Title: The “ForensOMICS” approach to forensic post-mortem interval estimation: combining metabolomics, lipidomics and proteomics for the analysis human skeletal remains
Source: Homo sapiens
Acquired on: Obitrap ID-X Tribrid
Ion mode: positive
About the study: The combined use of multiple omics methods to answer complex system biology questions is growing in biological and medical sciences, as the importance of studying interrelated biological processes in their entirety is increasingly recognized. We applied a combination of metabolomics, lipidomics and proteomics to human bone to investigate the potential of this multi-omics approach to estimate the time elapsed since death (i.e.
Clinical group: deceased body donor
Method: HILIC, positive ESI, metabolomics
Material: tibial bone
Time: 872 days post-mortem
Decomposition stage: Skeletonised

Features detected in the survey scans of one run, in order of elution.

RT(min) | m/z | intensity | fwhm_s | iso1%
2.81 | 456.331 | 7.1e4 | 17 | -
2.81 | 458.623 | 7.1e4 | 5 | -
2.81 | 291.179 | 6.0e4 | 7 | -
2.81 | 365.252 | 5.2e4 | 5 | -
2.81 | 407.290 | 5.2e4 | 5 | -
2.81 | 103.955 | 4.9e4 | 7 | -
2.81 | 250.999 | 4.7e4 | 5 | -
2.81 | 412.290 | 4.5e4 | 4 | -
2.82 | 710.446 | 4.6e5 | 6 | -
2.82 | 266.174 | 3.4e5 | 5 | 23
2.82 | 479.642 | 3.1e5 | 6 | -
2.82 | 206.138 | 2.7e5 | 3 | -
2.82 | 173.459 | 2.3e5 | 2 | -
2.82 | 879.609 | 2.1e5 | 3 | -
2.82 | 300.252 | 1.9e5 | 5 | -
2.82 | 473.299 | 1.7e5 | 4 | -
2.82 | 350.232 | 1.4e5 | 10 | -
2.82 | 458.958 | 1.2e5 | 2 | -
2.82 | 660.984 | 1.2e5 | 3 | -
2.82 | 313.161 | 1.2e5 | 4 | -
2.82 | 270.242 | 1.2e5 | 6 | -
2.82 | 379.295 | 1.1e5 | 3 | -
2.82 | 307.237 | 1.1e5 | 3 | -
2.82 | 656.529 | 1.1e5 | 4 | -
2.82 | 278.174 | 9.8e4 | 8 | -
2.82 | 539.382 | 9.5e4 | 8 | -
2.82 | 449.623 | 8.5e4 | 3 | 94
2.82 | 357.176 | 8.4e4 | 2 | -
2.82 | 258.242 | 7.9e4 | 3 | -
2.82 | 442.316 | 7.6e4 | 11 | -
2.82 | 295.156 | 7.4e4 | 3 | -
2.82 | 442.352 | 7.3e4 | 5 | -
2.82 | 353.279 | 7.1e4 | 4 | -
2.82 | 638.972 | 6.8e4 | 12 | -
2.82 | 311.145 | 6.7e4 | 13 | -
2.82 | 328.266 | 6.7e4 | 9 | -
2.82 | 379.158 | 6.3e4 | 2 | -
2.82 | 524.451 | 5.9e4 | 5 | -
2.82 | 466.315 | 4.9e4 | 3 | -
2.82 | 279.206 | 4.9e4 | 5 | -
